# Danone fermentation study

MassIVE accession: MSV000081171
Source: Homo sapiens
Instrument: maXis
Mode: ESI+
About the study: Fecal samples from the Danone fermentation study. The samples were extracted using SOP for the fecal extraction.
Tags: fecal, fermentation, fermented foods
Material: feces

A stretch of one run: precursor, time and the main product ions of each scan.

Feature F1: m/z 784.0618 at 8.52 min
peak_list = [(784.067, 100), (117.091, 36), (260.235, 24), (781.570, 24), (175.133, 21), (389.248, 21), (780.458, 20), (781.468, 16), (243.212, 16), (621.416, 15), (588.541, 15), (328.321, 15), (447.291, 15), (563.374, 14), (302.212, 13), (679.467, 13), (186.120, 12), (737.500, 12), (606.554, 11), (750.577, 11), (81.029, 11), (564.386, 11), (589.528, 11), (776.562, 10), (780.542, 10), (244.168, 10), (751.592, 10), (782.539, 10)]

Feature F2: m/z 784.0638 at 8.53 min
peak_list = [(784.061, 100), (175.131, 47), (260.238, 44), (750.585, 43), (588.542, 37), (117.092, 29), (621.416, 27), (447.291, 25), (606.546, 25), (782.091, 25), (233.176, 21), (278.250, 20), (589.544, 20), (244.163, 20), (780.463, 19), (81.032, 18), (215.143, 18), (776.051, 17), (679.461, 17), (505.332, 16), (115.075, 16), (781.587, 16), (781.469, 16), (261.225, 15), (302.206, 15), (570.532, 15), (751.589, 15), (775.543, 15)]

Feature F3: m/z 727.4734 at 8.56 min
peak_list = [(727.473, 100), (87.044, 26), (725.493, 25), (724.994, 24), (704.967, 7), (117.089, 5), (200.124, 5), (229.141, 4), (724.513, 4), (81.032, 4), (724.836, 4), (233.176, 4), (287.188, 3), (261.112, 3), (705.481, 3), (258.164, 3), (704.477, 3), (679.464, 2), (261.170, 2), (707.457, 2), (724.794, 2), (489.360, 2), (203.005, 2), (203.131, 2), (125.093, 2), (157.118, 2), (271.142, 2), (291.231, 2)]

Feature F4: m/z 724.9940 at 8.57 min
peak_list = [(724.994, 100), (87.043, 73), (704.470, 23), (721.467, 23), (117.089, 20), (722.490, 18), (723.021, 17), (721.528, 12), (704.963, 12), (157.124, 11), (229.142, 11), (233.176, 11), (258.167, 10), (115.078, 9), (515.328, 9), (203.127, 8), (81.033, 8), (299.142, 6), (88.046, 6), (255.157, 6), (99.082, 6), (101.091, 6), (407.214, 6), (203.099, 5), (640.928, 5), (337.107, 5), (717.538, 5), (247.167, 5)]

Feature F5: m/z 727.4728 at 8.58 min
peak_list = [(727.475, 100), (724.998, 29), (725.499, 26), (87.044, 18), (704.467, 5), (200.120, 4), (337.105, 3), (704.982, 3), (229.144, 2), (81.030, 2), (175.132, 2), (725.940, 2), (115.072, 2), (705.482, 2), (226.118, 2), (258.167, 2), (261.165, 1), (117.093, 1), (203.135, 1), (399.238, 1), (429.278, 1), (725.867, 1), (88.046, 1), (145.087, 1), (691.430, 1), (125.099, 1), (725.167, 1), (137.104, 1)]

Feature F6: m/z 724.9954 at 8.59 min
peak_list = [(724.998, 100), (87.044, 66), (722.523, 17), (203.129, 13), (337.107, 12), (233.174, 11), (704.462, 11), (704.978, 10), (723.020, 10), (723.147, 9), (117.088, 9), (175.135, 9), (229.139, 7), (200.119, 7), (258.166, 7), (685.432, 7), (313.189, 7), (81.028, 6), (261.166, 6), (705.986, 6), (101.069, 6), (115.070, 5), (722.468, 5), (559.515, 5), (663.459, 5), (417.245, 5), (722.787, 5)]

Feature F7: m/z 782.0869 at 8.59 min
peak_list = [(621.420, 100), (117.090, 99), (563.376, 93), (447.294, 89), (505.335, 84), (779.454, 83), (679.460, 68), (233.175, 68), (389.248, 65), (273.189, 60), (175.134, 59), (775.543, 56), (331.227, 51), (780.463, 51), (157.121, 50), (302.206, 43), (737.499, 41), (313.199, 40), (776.053, 36), (738.507, 35), (244.166, 34), (302.707, 30), (337.108, 28), (735.477, 27), (81.032, 27), (365.135, 26), (622.423, 26), (561.368, 25)]

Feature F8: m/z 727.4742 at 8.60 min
peak_list = [(727.473, 100), (724.993, 37), (725.495, 29), (87.043, 17), (81.031, 5), (704.466, 5), (704.973, 5), (99.080, 4), (337.107, 4), (117.088, 4), (145.087, 4), (229.142, 4), (725.153, 4), (233.175, 3), (203.129, 3), (108.087, 2), (258.165, 2), (175.134, 2), (675.457, 2), (723.511, 2), (287.186, 2), (475.296, 2), (88.044, 2), (365.217, 2), (200.120, 2), (724.449, 2), (341.191, 2), (414.672, 2)]

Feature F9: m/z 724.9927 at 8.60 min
peak_list = [(87.044, 100), (724.998, 99), (117.092, 42), (704.471, 37), (722.514, 36), (200.125, 24), (175.133, 20), (287.178, 20), (337.102, 19), (723.021, 19), (721.518, 17), (649.413, 15), (229.141, 14), (108.087, 14), (704.970, 14), (258.166, 13), (721.445, 12), (213.108, 11), (573.353, 11), (722.434, 10), (230.144, 10), (99.079, 10), (101.095, 9), (221.147, 9), (261.171, 9), (230.978, 9), (345.227, 9), (481.313, 9)]

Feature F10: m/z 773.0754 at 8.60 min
peak_list = [(117.090, 100), (186.124, 77), (244.165, 70), (215.146, 67), (273.184, 64), (505.332, 50), (621.415, 39), (175.134, 39), (679.458, 39), (447.295, 39), (115.076, 38), (99.081, 36), (233.174, 36), (737.504, 34), (157.122, 34), (302.211, 30), (101.095, 29), (81.029, 28), (389.252, 27), (771.518, 27), (302.709, 26), (563.379, 24), (206.140, 22), (331.227, 21), (506.334, 19), (243.155, 19), (313.201, 18), (561.364, 18)]

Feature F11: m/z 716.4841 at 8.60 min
peak_list = [(87.043, 100), (229.143, 41), (117.091, 40), (200.124, 37), (81.032, 30), (203.127, 23), (258.161, 21), (540.500, 21), (554.489, 19), (414.296, 18), (262.252, 16), (713.546, 16), (287.180, 15), (475.269, 15), (119.081, 15), (534.482, 14), (696.550, 14), (261.166, 13), (233.181, 13), (268.261, 13), (415.305, 13), (88.045, 12), (145.090, 12), (516.449, 12), (714.514, 12), (314.234, 12), (341.187, 12), (661.428, 11)]

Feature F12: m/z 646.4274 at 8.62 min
peak_list = [(646.427, 100), (337.104, 73), (643.953, 32), (644.456, 15), (177.119, 15), (643.502, 12), (99.082, 11), (365.140, 8), (335.224, 7), (483.375, 7), (623.436, 7), (477.353, 6), (157.124, 6), (131.100, 6), (87.043, 6), (319.187, 5), (148.964, 5), (570.487, 4), (610.471, 4), (166.129, 4), (263.142, 4), (292.946, 4), (79.052, 4), (313.274, 4), (380.261, 4), (643.411, 4), (131.083, 4), (365.015, 4)]

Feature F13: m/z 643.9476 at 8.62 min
peak_list = [(640.923, 100), (641.463, 99), (337.107, 96), (643.944, 71), (641.404, 62), (157.122, 61), (640.412, 53), (455.345, 43), (173.117, 35), (640.357, 35), (597.412, 33), (99.080, 31), (349.233, 29), (184.890, 28), (351.265, 27), (641.956, 27), (291.018, 26), (332.157, 26), (507.864, 26), (606.524, 26), (326.208, 25), (341.222, 25), (640.489, 25), (606.633, 24), (117.084, 24), (237.236, 24), (641.913, 24), (264.184, 23)]

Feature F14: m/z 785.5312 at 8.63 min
peak_list = [(785.532, 100), (117.091, 20), (447.291, 18), (783.564, 18), (563.374, 17), (505.338, 15), (621.422, 14), (175.134, 11), (389.252, 10), (679.458, 9), (783.057, 9), (186.123, 8), (337.103, 8), (87.046, 8), (365.142, 7), (776.050, 7), (331.232, 6), (302.214, 6), (737.493, 6), (471.316, 5), (738.492, 5), (561.361, 5), (215.141, 5), (273.190, 5), (338.108, 5), (197.113, 4), (360.242, 4), (564.384, 4)]

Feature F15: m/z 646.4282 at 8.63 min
peak_list = [(646.429, 100), (337.104, 42), (643.953, 17), (644.440, 14), (206.141, 10), (643.424, 7), (477.354, 6), (643.492, 6), (209.112, 5), (87.045, 5), (81.029, 5), (590.098, 4), (125.096, 4), (633.530, 4), (561.755, 3), (367.307, 3), (211.896, 3), (623.432, 3), (128.054, 3), (159.127, 3), (338.102, 3), (532.278, 3), (619.740, 3), (623.393, 3), (273.200, 3), (364.292, 3), (467.396, 3), (571.515, 3)]

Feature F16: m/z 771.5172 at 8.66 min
peak_list = [(771.516, 100), (769.537, 41), (769.040, 32), (117.090, 18), (244.168, 14), (186.123, 12), (175.131, 11), (115.075, 10), (215.144, 10), (588.541, 10), (87.042, 9), (81.031, 8), (101.096, 8), (737.508, 8), (291.216, 7), (99.081, 7), (273.187, 7), (389.260, 7), (748.509, 6), (679.451, 6), (445.278, 6), (749.027, 6), (563.379, 6), (750.589, 6), (505.333, 6), (767.567, 6), (233.178, 6), (272.184, 6)]

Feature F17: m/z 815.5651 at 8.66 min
peak_list = [(815.563, 100), (813.584, 21), (813.084, 21), (337.101, 8), (87.043, 4), (365.133, 4), (175.131, 4), (811.525, 4), (812.585, 4), (811.466, 4), (679.465, 3), (215.146, 3), (805.076, 3), (99.081, 3), (804.568, 3), (297.771, 3), (117.092, 3), (812.965, 3), (505.346, 3), (812.485, 3), (233.170, 2), (614.570, 2), (758.011, 2), (401.295, 2), (722.348, 2), (645.451, 2), (438.118, 2), (603.509, 2)]

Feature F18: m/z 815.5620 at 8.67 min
peak_list = [(815.563, 100), (813.082, 30), (813.587, 24), (117.092, 6), (175.132, 5), (186.126, 4), (813.506, 4), (337.110, 3), (233.175, 3), (244.166, 3), (365.145, 3), (471.341, 3), (621.414, 3), (811.602, 3), (811.473, 2), (795.541, 2), (273.187, 2), (311.720, 2), (813.246, 2), (812.541, 2), (331.228, 2), (505.337, 2), (535.214, 2), (539.387, 2), (813.996, 2), (228.136, 1), (215.140, 1), (302.212, 1)]

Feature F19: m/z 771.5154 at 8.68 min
peak_list = [(771.517, 100), (769.528, 37), (769.038, 30), (185.117, 9), (175.134, 8), (749.006, 8), (260.249, 6), (563.367, 6), (748.519, 6), (768.538, 6), (186.125, 6), (389.253, 6), (767.561, 6), (184.069, 5), (115.077, 5), (117.094, 5), (206.140, 5), (768.038, 5), (273.201, 5), (737.494, 5), (749.515, 5), (679.463, 5), (101.098, 5), (261.211, 4), (750.582, 4), (387.238, 4), (748.008, 4), (200.112, 4)]

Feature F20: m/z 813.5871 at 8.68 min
peak_list = [(813.588, 100), (810.470, 49), (809.477, 47), (117.092, 30), (175.130, 21), (389.256, 21), (810.588, 21), (805.084, 19), (365.140, 15), (447.293, 15), (811.489, 14), (505.339, 13), (809.590, 13), (811.598, 12), (118.095, 12), (679.473, 11), (795.553, 11), (727.461, 11), (302.208, 10), (471.349, 10), (487.326, 10), (184.076, 9), (795.516, 9), (159.143, 9), (244.169, 9), (186.123, 8), (233.173, 8), (366.132, 8)]

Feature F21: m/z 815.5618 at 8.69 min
peak_list = [(815.563, 100), (813.588, 20), (813.083, 15), (117.091, 7), (302.208, 3), (244.163, 3), (175.132, 3), (186.124, 2), (737.513, 2), (313.198, 2), (621.421, 2), (812.069, 2), (291.215, 2), (471.337, 2), (804.573, 1), (273.190, 1), (505.341, 1), (447.291, 1), (813.464, 1), (233.174, 1), (679.461, 1), (418.288, 1), (331.231, 1), (812.604, 1), (506.339, 1), (563.383, 1), (805.075, 1), (811.622, 1)]

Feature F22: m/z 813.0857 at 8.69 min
peak_list = [(813.085, 100), (117.090, 37), (809.469, 34), (233.175, 23), (273.189, 20), (505.332, 17), (175.133, 17), (737.504, 16), (679.452, 15), (621.420, 15), (810.599, 14), (497.326, 14), (809.591, 14), (215.142, 13), (811.117, 12), (811.481, 11), (810.461, 11), (447.283, 11), (337.113, 9), (622.422, 9), (87.044, 9), (365.132, 8), (805.572, 8), (302.212, 7), (331.227, 7), (635.345, 7), (291.199, 7), (535.917, 6)]

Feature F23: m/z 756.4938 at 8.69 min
peak_list = [(756.495, 100), (754.016, 26), (754.513, 22), (87.044, 20), (337.103, 13), (229.144, 6), (733.489, 4), (475.283, 4), (200.124, 3), (316.203, 3), (258.164, 3), (203.135, 3), (338.105, 3), (733.985, 3), (343.256, 2), (345.225, 2), (753.468, 2), (735.002, 2), (233.174, 2), (287.187, 2), (515.329, 2), (101.102, 2), (257.168, 2), (341.199, 2), (753.563, 2), (417.249, 2), (633.461, 2), (354.239, 2)]

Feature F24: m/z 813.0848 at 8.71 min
peak_list = [(813.087, 100), (117.092, 22), (563.376, 17), (621.417, 16), (175.133, 14), (233.175, 13), (389.252, 13), (679.456, 13), (737.500, 12), (505.332, 12), (302.210, 11), (447.289, 11), (795.545, 11), (810.606, 10), (115.074, 10), (186.123, 9), (331.210, 9), (809.587, 9), (680.458, 7), (365.145, 7), (811.113, 7), (337.102, 7), (87.045, 7), (476.836, 7), (302.712, 6), (273.186, 6), (387.237, 6), (804.572, 6)]

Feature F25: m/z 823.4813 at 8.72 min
peak_list = [(823.487, 100), (693.337, 9), (767.411, 9), (637.286, 5), (821.467, 4), (821.530, 4), (233.172, 3), (694.349, 2), (819.597, 2), (365.137, 2), (711.342, 2), (507.148, 2), (251.138, 2), (820.524, 2), (621.369, 2), (821.412, 2), (135.106, 2), (355.030, 2), (750.421, 2), (201.066, 2), (368.072, 2), (269.133, 2), (337.100, 2), (337.127, 2), (159.149, 2), (291.223, 2), (401.257, 2), (787.089, 2)]

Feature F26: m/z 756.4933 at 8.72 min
peak_list = [(756.496, 100), (754.017, 31), (754.517, 26), (87.044, 22), (337.104, 8), (200.122, 6), (229.145, 5), (287.186, 4), (733.991, 4), (145.090, 4), (203.125, 3), (704.975, 3), (175.135, 2), (734.496, 2), (475.285, 2), (258.167, 2), (752.555, 2), (733.498, 2), (338.104, 2), (261.176, 2), (417.242, 2), (267.170, 2), (704.464, 2), (753.530, 2), (649.436, 2), (99.081, 1), (485.313, 1), (299.148, 1)]

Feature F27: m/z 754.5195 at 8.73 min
peak_list = [(754.525, 100), (87.044, 65), (751.536, 36), (733.487, 21), (752.542, 20), (203.128, 15), (337.098, 14), (752.034, 12), (81.030, 11), (733.987, 10), (734.500, 9), (175.131, 8), (291.215, 8), (750.542, 8), (704.465, 7), (229.140, 6), (200.122, 6), (316.192, 6), (99.080, 5), (287.687, 5), (365.110, 5), (261.171, 5), (244.230, 5), (750.469, 5), (313.197, 5), (681.977, 5), (321.211, 5), (453.310, 5)]

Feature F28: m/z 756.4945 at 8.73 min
peak_list = [(756.493, 100), (754.017, 36), (754.520, 26), (87.043, 18), (337.105, 6), (229.144, 4), (733.503, 4), (203.129, 3), (733.996, 3), (338.108, 3), (200.121, 2), (258.163, 2), (117.093, 2), (99.080, 2), (175.138, 2), (753.827, 2), (365.136, 1), (753.539, 1), (316.199, 1), (753.909, 1), (101.094, 1), (81.030, 1), (734.494, 1), (754.600, 1), (428.695, 1), (473.316, 1), (619.401, 1), (244.170, 1)]

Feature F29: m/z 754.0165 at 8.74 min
peak_list = [(754.016, 100), (87.044, 74), (751.541, 27), (337.104, 21), (752.045, 18), (733.988, 18), (733.483, 13), (229.144, 12), (203.127, 12), (734.474, 11), (751.600, 9), (704.971, 8), (734.990, 8), (750.545, 8), (752.487, 7), (417.247, 7), (591.360, 7), (258.155, 6), (284.710, 6), (175.136, 6), (226.109, 6), (313.204, 6), (261.173, 6), (287.178, 6), (675.960, 6), (720.513, 5), (299.119, 5), (649.406, 5)]

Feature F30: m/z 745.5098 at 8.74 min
peak_list = [(87.043, 100), (203.126, 35), (745.520, 30), (117.091, 28), (229.142, 28), (200.123, 25), (233.175, 21), (175.135, 20), (743.534, 18), (81.029, 15), (287.682, 14), (316.204, 13), (621.413, 12), (458.286, 12), (261.170, 11), (365.138, 11), (742.548, 11), (743.880, 11), (309.238, 10), (685.700, 10), (88.050, 10), (743.007, 9), (741.587, 9), (743.190, 9), (719.506, 9), (737.502, 9), (200.101, 8), (234.182, 8)]
